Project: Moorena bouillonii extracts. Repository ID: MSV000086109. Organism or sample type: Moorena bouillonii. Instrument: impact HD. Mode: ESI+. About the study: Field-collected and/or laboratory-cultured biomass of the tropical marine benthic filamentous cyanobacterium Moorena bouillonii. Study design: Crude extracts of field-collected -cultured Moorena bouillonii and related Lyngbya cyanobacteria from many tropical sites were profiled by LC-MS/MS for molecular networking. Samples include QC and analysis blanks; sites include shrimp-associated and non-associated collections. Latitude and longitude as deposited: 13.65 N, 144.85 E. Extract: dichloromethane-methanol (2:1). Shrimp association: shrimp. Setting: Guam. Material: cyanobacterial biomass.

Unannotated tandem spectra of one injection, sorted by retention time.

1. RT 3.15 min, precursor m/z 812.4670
mz,intensity
116.0436,33
256.1769,60
331.1385,21
359.1348,53
430.1750,13
444.1908,100
445.1942,27
557.2782,43
558.2809,14
812.4656,15

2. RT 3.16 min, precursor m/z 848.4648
mz,intensity
392.2057,5
394.2028,2
406.2210,2
424.2324,5
426.2297,3
593.2770,7
594.2805,3
708.3420,7
709.3476,3
848.4646,100

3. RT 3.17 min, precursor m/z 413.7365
mz,intensity
100.0829,100
116.0436,45
121.0385,24
123.0906,19
182.0438,50
201.1054,16
256.1769,41
331.1384,40
359.1341,25
383.2835,38

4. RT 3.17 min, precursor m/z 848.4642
mz,intensity
156.0797,2
392.2062,3
424.2330,3
462.2021,2
593.2776,8
594.2816,3
708.3422,7
709.3458,3
846.3326,2
848.4641,100

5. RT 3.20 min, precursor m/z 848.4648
mz,intensity
156.0795,2
462.2017,2
463.2040,2
515.3432,2
593.2778,7
594.2807,2
708.3430,7
709.3456,3
846.3336,2
848.4650,100

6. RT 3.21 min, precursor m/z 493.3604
mz,intensity
100.0833,10
113.0324,100
236.1859,19
254.1977,46
316.2168,13
334.2286,13
350.2607,8
363.2931,9
381.3043,52
382.3080,14

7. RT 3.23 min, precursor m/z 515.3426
mz,intensity
276.1811,5
388.2394,100
389.2428,26
390.2455,3
391.2395,5
515.3431,45

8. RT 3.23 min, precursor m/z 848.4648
mz,intensity
156.0795,3
462.2018,5
463.2040,3
515.3436,7
593.2764,9
594.2780,3
708.3433,7
709.3453,3
846.3331,3
848.4646,100

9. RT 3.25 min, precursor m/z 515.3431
mz,intensity
276.1811,5
388.2394,100
389.2425,25
390.2451,3
391.2389,6
515.3430,41

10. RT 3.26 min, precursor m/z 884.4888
mz,intensity
121.0383,17
183.1297,31
211.1269,63
256.1770,32
383.2837,100
384.2870,25
442.1750,44
443.1784,12
569.2781,28
824.4660,18

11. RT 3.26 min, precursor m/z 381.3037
mz,intensity
95.0554,6
100.0829,33
110.0688,7
146.0940,21
205.1409,8
208.1891,8
236.1860,44
254.1975,100
255.2012,15
381.3039,21

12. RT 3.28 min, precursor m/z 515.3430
mz,intensity
276.1807,5
388.2390,100
389.2423,25
390.2455,3
391.2389,17
392.2423,3
515.3426,42
